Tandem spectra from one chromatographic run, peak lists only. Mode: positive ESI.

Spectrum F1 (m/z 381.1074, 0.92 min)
	142.0791 = 6
	172.9399 = 100
	185.1003 = 37
	212.1346 = 16
	256.2911 = 9
	260.9464 = 26
	260.9613 = 82
	265.2790 = 18
	321.1437 = 29
	322.2527 = 10

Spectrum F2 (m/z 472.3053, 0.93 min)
	70.0642 = 4
	88.0770 = 77
	88.1136 = 90
	95.0529 = 18
	125.0968 = 7
	133.0619 = 20
	133.0688 = 6
	133.0867 = 4
	153.0914 = 13
	236.1114 = 2
	237.1492 = 2
	251.1261 = 2
	251.1377 = 11
	303.1677 = 30
	321.1641 = 8
	321.2438 = 11
	352.1756 = 3
	391.3521 = 9
	437.2239 = 15
	472.3100 = 100

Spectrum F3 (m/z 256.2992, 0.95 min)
	57.0730 = 6
	58.0683 = 3
	60.0835 = 10
	71.0875 = 4
	85.1027 = 2
	256.2995 = 100

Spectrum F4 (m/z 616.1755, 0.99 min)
	256.2992 = 18
	257.3019 = 8
	270.3152 = 1
	498.1486 = 1
	557.1608 = 12
	616.1754 = 100

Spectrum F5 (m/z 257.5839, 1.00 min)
	57.0735 = 38
	58.0728 = 28
	59.0728 = 5
	60.0842 = 100
	61.0871 = 42
	71.0881 = 18
	72.0910 = 8
	85.1027 = 9
	86.1065 = 5

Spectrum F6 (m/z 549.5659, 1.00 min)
	256.3004 = 100
	257.3042 = 10
	258.3078 = 6
	549.5680 = 41

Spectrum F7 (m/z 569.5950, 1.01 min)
	184.0743 = 2
	254.2841 = 100
	256.3000 = 100
	257.3029 = 9
	569.6006 = 40

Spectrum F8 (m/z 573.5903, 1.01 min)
	256.3004 = 95
	257.3039 = 100
	258.3074 = 47
	270.3163 = 4

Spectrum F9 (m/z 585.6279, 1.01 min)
	256.3006 = 100
	270.3164 = 97
	585.6254 = 39

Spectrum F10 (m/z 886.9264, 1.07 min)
	256.2996 = 100
	571.6129 = 82
	886.9245 = 11

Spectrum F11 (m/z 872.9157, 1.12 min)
	256.2997 = 100
	557.5973 = 46
	571.6140 = 34
	872.9135 = 7

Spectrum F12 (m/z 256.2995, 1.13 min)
	57.0731 = 6
	58.0684 = 3
	60.0836 = 10
	71.0877 = 4
	85.1027 = 2
	256.2998 = 100

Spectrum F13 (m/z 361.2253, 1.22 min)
	98.9801 = 9
	105.0326 = 4
	106.0376 = 6
	111.0080 = 28
	129.0173 = 69
	139.0009 = 15
	149.0874 = 7
	163.0742 = 22
	164.0788 = 25
	171.1174 = 3
	185.0807 = 100
	195.1288 = 4
	240.9137 = 4
	240.9857 = 86
	259.1550 = 52
	260.1352 = 5
	277.1316 = 5
	278.1146 = 18
	278.1487 = 9
	280.1968 = 7
	301.0289 = 4
	301.0470 = 7
	301.0779 = 4
	308.2731 = 6
	344.1503 = 4
	344.1666 = 9
	344.2524 = 4
	361.2260 = 92

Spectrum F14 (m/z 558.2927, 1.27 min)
	104.1085 = 3
	256.2995 = 15
	257.3036 = 12
	319.1948 = 1
	499.2218 = 17
	502.2607 = 2
	558.2943 = 100

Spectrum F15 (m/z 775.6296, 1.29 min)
	256.2995 = 69
	616.1766 = 22
	715.2792 = 2
	775.6308 = 100

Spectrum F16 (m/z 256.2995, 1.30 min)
	57.0735 = 5
	58.0687 = 2
	60.0839 = 10
	71.0879 = 3
	85.1028 = 1
	256.2996 = 100

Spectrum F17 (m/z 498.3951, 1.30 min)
	89.0619 = 5
	101.1154 = 1
	102.1257 = 1
	125.0010 = 1
	133.0855 = 8
	177.1099 = 6
	184.0718 = 6
	185.0759 = 6
	186.0774 = 2
	221.1386 = 1
	239.1524 = 1
	243.2300 = 1
	256.2899 = 1
	283.1725 = 2
	287.2562 = 2
	327.2009 = 32
	372.9685 = 5
	427.3468 = 1
	427.3687 = 1
	445.3674 = 1
	463.3195 = 1
	463.3750 = 1
	480.3303 = 5
	481.3305 = 1
	481.3753 = 21
	498.3978 = 100

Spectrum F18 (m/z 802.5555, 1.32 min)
	256.2998 = 100
	483.2472 = 3
	542.3193 = 17
	543.3199 = 7
	802.5588 = 27

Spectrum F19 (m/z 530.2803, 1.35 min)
	83.0855 = 2
	88.1121 = 2
	91.0579 = 2
	100.1137 = 8
	103.0394 = 2
	133.0994 = 2
	135.1180 = 2
	147.1125 = 2
	203.1786 = 3
	244.0552 = 2
	249.1172 = 2
	263.2350 = 5
	269.2313 = 4
	281.2476 = 14
	299.2603 = 3
	317.2657 = 7
	343.2002 = 2
	389.2703 = 55
	459.2417 = 2
	471.2371 = 3
	477.3972 = 3
	479.1897 = 3
	483.2483 = 2
	502.3309 = 2
	513.4178 = 3
	518.3171 = 4
	520.3314 = 4
	530.2865 = 100

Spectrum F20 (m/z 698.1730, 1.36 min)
	256.2993 = 9
	521.1373 = 11
	594.1672 = 18
	638.1580 = 100
	656.1700 = 4
	698.1791 = 53

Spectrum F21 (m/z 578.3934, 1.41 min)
	104.1084 = 2
	184.0733 = 10
	395.1043 = 2
	451.1654 = 7
	502.3303 = 5
	518.3192 = 7
	520.3389 = 100
	561.2739 = 8
	578.3906 = 21

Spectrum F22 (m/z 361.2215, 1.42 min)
	57.0744 = 3
	68.9951 = 3
	111.0092 = 19
	129.0186 = 87
	139.0003 = 14
	157.0125 = 7
	163.0755 = 9
	164.0728 = 4
	164.0864 = 6
	185.0824 = 100
	189.1276 = 2
	203.0894 = 2
	240.9871 = 7
	259.1541 = 66
	278.1602 = 3
	287.1418 = 6
	287.1607 = 3
	301.0811 = 6
	301.1944 = 2
	301.2049 = 15
	361.2223 = 49

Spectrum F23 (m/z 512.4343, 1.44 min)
	89.0602 = 12
	100.1130 = 5
	102.1345 = 6
	109.0975 = 7
	133.0870 = 26
	177.1110 = 16
	221.1294 = 5
	256.2934 = 6
	283.1793 = 8
	317.2527 = 8
	327.2028 = 100
	335.2715 = 6
	345.2808 = 9
	349.3410 = 9
	361.3191 = 11
	367.3615 = 12
	377.3081 = 10
	423.3545 = 6
	431.3742 = 10
	431.3893 = 14
	441.3640 = 38
	454.1463 = 8
	459.3865 = 60
	476.2793 = 6
	477.3958 = 90
	495.3657 = 12
	495.3958 = 71
	495.4216 = 15

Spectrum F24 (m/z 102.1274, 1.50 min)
	57.0715 = 1
	58.0685 = 4
	60.0479 = 50
	60.0842 = 26
	74.1004 = 2
	102.1296 = 100

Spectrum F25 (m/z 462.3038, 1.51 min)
	59.0626 = 19
	60.0644 = 3
	60.0836 = 7
	73.0483 = 1
	120.0901 = 1
	157.0067 = 1
	185.0810 = 1
	223.0578 = 2
	223.1694 = 1
	259.1593 = 1
	329.1540 = 4
	333.0680 = 3
	335.1745 = 1
	341.0099 = 4
	379.2111 = 1
	389.1243 = 8
	403.2150 = 2
	403.2361 = 4
	409.3082 = 3
	417.2058 = 1
	417.2418 = 1
	427.3108 = 1
	427.3356 = 1
	429.1021 = 2
	445.1254 = 5
	445.1855 = 17
	445.3338 = 4
	462.2983 = 100

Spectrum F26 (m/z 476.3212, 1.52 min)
	74.0983 = 42
	100.1128 = 2
	161.0750 = 1
	251.0455 = 2
	287.2284 = 1
	310.1496 = 3
	313.2766 = 3
	329.1501 = 2
	350.2129 = 3
	364.1778 = 2
	393.2055 = 4
	393.2310 = 7
	403.1157 = 4
	416.3135 = 9
	419.2363 = 2
	420.2383 = 6
	423.3747 = 3
	429.8274 = 2
	431.1854 = 2
	431.2121 = 29
	431.2453 = 6
	433.2371 = 4
	435.1275 = 2
	441.3261 = 5
	459.2666 = 4
	459.3177 = 2
	459.3434 = 6
	476.3196 = 100

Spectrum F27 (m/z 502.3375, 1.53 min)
	83.0871 = 2
	88.1135 = 1
	100.1128 = 23
	104.1082 = 1
	161.0170 = 1
	247.2083 = 1
	291.2346 = 1
	313.2741 = 2
	319.2858 = 1
	359.2058 = 2
	361.2751 = 1
	399.2539 = 1
	403.2360 = 1
	443.2733 = 15
	484.2817 = 1
	485.2941 = 1
	485.3444 = 6
	502.3420 = 100

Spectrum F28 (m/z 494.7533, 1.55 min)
	184.0803 = 15
	256.3000 = 100
	257.3008 = 28
	435.1700 = 14

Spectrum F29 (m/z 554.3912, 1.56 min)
	104.1082 = 3
	184.0732 = 13
	478.3281 = 7
	496.3392 = 100
	554.3920 = 14

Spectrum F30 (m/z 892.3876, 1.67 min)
	521.1390 = 5
	594.1663 = 10
	638.1579 = 82
	656.1686 = 5
	892.3796 = 100

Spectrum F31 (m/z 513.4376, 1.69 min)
	89.0609 = 15
	90.0637 = 4
	133.0861 = 27
	134.0888 = 9
	177.1120 = 13
	178.1146 = 6
	184.0729 = 2
	221.1363 = 3
	239.1510 = 3
	240.1521 = 2
	250.9832 = 2
	283.1734 = 3
	284.1787 = 3
	327.2004 = 74
	328.2042 = 100
	409.1564 = 3
	442.3772 = 3
	453.1759 = 2
	457.1509 = 26
	460.3884 = 3
	478.3893 = 2
	496.3932 = 48

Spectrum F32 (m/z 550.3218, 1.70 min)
	100.1125 = 4
	119.0858 = 33
	129.0558 = 2
	133.0639 = 9
	135.0822 = 4
	184.0726 = 39
	235.1458 = 3
	237.1634 = 24
	279.1233 = 5
	297.1358 = 5
	309.1323 = 11
	399.2142 = 3
	413.1949 = 7
	435.1694 = 3
	438.1899 = 3
	507.2635 = 2
	533.2894 = 100

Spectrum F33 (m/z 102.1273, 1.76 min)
	58.0684 = 3
	60.0477 = 38
	60.0845 = 22
	72.0837 = 1
	74.0991 = 2
	102.1293 = 100

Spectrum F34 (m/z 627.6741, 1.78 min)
	284.3321 = 100
	325.2127 = 8
	627.6713 = 23

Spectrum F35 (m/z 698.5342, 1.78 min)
	284.3315 = 100
	498.1540 = 3
	521.1392 = 9
	594.1654 = 13
	638.1569 = 68
	656.1680 = 4
	698.5355 = 6

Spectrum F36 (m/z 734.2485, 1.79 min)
	521.1470 = 4
	557.1664 = 2
	594.1718 = 9
	616.1756 = 100
	638.1572 = 37
	674.2330 = 19
	734.2463 = 8

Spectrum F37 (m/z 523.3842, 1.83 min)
	59.0634 = 4
	86.0974 = 4
	104.1082 = 21
	105.1111 = 6
	124.9998 = 6
	184.0730 = 100
	185.0761 = 28
	340.2928 = 5
	446.2736 = 3
	505.3467 = 57
	521.6905 = 3

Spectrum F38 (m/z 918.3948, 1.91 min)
	521.1356 = 5
	594.1688 = 11
	638.1580 = 78
	656.1655 = 5
	918.3978 = 100

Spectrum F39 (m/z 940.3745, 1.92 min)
	473.2482 = 1
	473.2709 = 2
	521.1425 = 2
	532.3402 = 33
	614.1806 = 3
	615.1740 = 2
	616.1661 = 5
	638.1683 = 1
	660.1378 = 36
	660.2684 = 1
	678.1238 = 1
	678.1559 = 4
	940.3755 = 100

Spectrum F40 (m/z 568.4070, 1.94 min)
	104.1083 = 2
	184.0733 = 11
	492.3426 = 7
	510.3556 = 100
	568.4080 = 16

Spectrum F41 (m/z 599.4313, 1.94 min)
	59.0615 = 4
	163.1144 = 3
	179.1044 = 3
	184.0714 = 4
	185.0760 = 5
	219.1744 = 23
	256.2989 = 6
	284.3323 = 9
	319.1944 = 100
	371.2272 = 3
	436.2527 = 4
	470.2343 = 11
	492.3337 = 3
	510.3559 = 8
	511.3560 = 9
	511.3775 = 3
	512.3612 = 27
	526.2869 = 9
	539.3422 = 4

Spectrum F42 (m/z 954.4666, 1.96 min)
	532.3383 = 6
	616.1749 = 100
	674.2274 = 29
	954.4722 = 16

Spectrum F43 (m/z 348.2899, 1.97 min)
	80.9780 = 1
	98.9865 = 10
	100.1110 = 2
	113.0627 = 8
	131.0871 = 2
	133.1050 = 2
	151.0965 = 3
	174.9918 = 2
	176.9827 = 1
	176.9959 = 5
	207.1366 = 1
	220.1155 = 2
	235.1549 = 1
	247.1046 = 1
	252.9984 = 9
	254.9954 = 4
	261.1589 = 1
	265.1749 = 2
	303.2370 = 4
	306.1404 = 2
	307.1939 = 3
	313.2152 = 5
	313.2745 = 1
	331.0016 = 28
	331.1740 = 1
	331.1888 = 5
	331.2675 = 4
	348.2923 = 100

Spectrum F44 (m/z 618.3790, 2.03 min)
	88.0773 = 1
	88.1137 = 36
	119.0856 = 3
	133.0647 = 1
	263.1296 = 2
	397.2016 = 2
	411.1790 = 1
	531.2729 = 13
	559.1680 = 4
	616.4126 = 1
	618.3737 = 100

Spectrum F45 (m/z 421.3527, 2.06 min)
	59.0615 = 2
	84.0817 = 3
	89.0606 = 7
	129.0234 = 2
	133.0872 = 23
	177.1071 = 6
	185.0780 = 5
	186.0830 = 3
	239.1479 = 100
	256.9936 = 10
	260.1540 = 10
	274.0959 = 3
	274.1029 = 8
	300.9724 = 3
	320.1944 = 7
	320.2113 = 5
	326.0403 = 7
	329.1517 = 3
	330.1627 = 13
	338.2035 = 3
	389.3068 = 9
	404.2431 = 21

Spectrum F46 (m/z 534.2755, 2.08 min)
	244.9978 = 5
	321.0260 = 6
	377.0909 = 17
	433.1536 = 100
	478.2134 = 3
	489.2152 = 6
	534.2739 = 59

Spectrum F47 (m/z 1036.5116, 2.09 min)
	119.0861 = 4
	263.1272 = 2
	307.1185 = 2
	397.2014 = 6
	411.1795 = 3
	531.2734 = 100
	548.2993 = 41
	1036.5067 = 34

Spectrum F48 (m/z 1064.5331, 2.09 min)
	531.2728 = 13
	576.3259 = 100
	616.1762 = 4
	1064.5291 = 14

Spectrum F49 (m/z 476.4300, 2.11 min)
	83.0878 = 2
	89.0571 = 1
	89.0710 = 1
	100.1129 = 23
	177.1589 = 1
	195.1279 = 1
	252.0475 = 1
	253.0870 = 1
	295.1961 = 15
	295.2177 = 1
	296.2007 = 27
	310.1466 = 1
	314.1996 = 2
	355.1470 = 1
	355.2247 = 4
	356.2146 = 7
	356.2473 = 10
	364.1753 = 2
	374.2283 = 1
	377.3240 = 3
	416.2667 = 3
	416.3205 = 1
	420.2356 = 2
	441.3213 = 1
	441.3840 = 2
	459.2499 = 1
	459.2858 = 6
	476.4305 = 100

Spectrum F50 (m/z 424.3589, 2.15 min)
	89.0623 = 12
	100.1113 = 11
	123.0844 = 6
	133.0844 = 18
	149.0256 = 12
	177.1157 = 12
	197.1294 = 5
	239.1491 = 72
	291.2252 = 6
	325.2787 = 11
	364.1957 = 7
	389.2722 = 12
	389.3544 = 10
	406.3625 = 8
	407.3310 = 48
	424.3531 = 100

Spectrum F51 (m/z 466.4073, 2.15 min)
	88.1136 = 3
	95.0864 = 2
	133.0884 = 2
	135.0822 = 2
	171.1342 = 2
	195.1384 = 4
	207.1830 = 3
	239.1480 = 15
	261.2190 = 2
	279.2466 = 2
	293.3034 = 3
	294.3055 = 2
	319.2698 = 2
	345.2179 = 3
	346.2161 = 8
	365.1889 = 2
	385.3412 = 8
	389.3367 = 10
	403.3561 = 24
	406.1768 = 7
	406.2493 = 2
	413.3413 = 28
	415.0383 = 2
	425.1399 = 4
	431.3502 = 32
	449.2603 = 2
	449.3632 = 34
	466.4068 = 100

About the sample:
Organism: Homo sapiens
Clinical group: scleroderma, high risk, normal pulmonary pressures
Material: plasma
Method: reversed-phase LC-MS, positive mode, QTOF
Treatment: rest
Project: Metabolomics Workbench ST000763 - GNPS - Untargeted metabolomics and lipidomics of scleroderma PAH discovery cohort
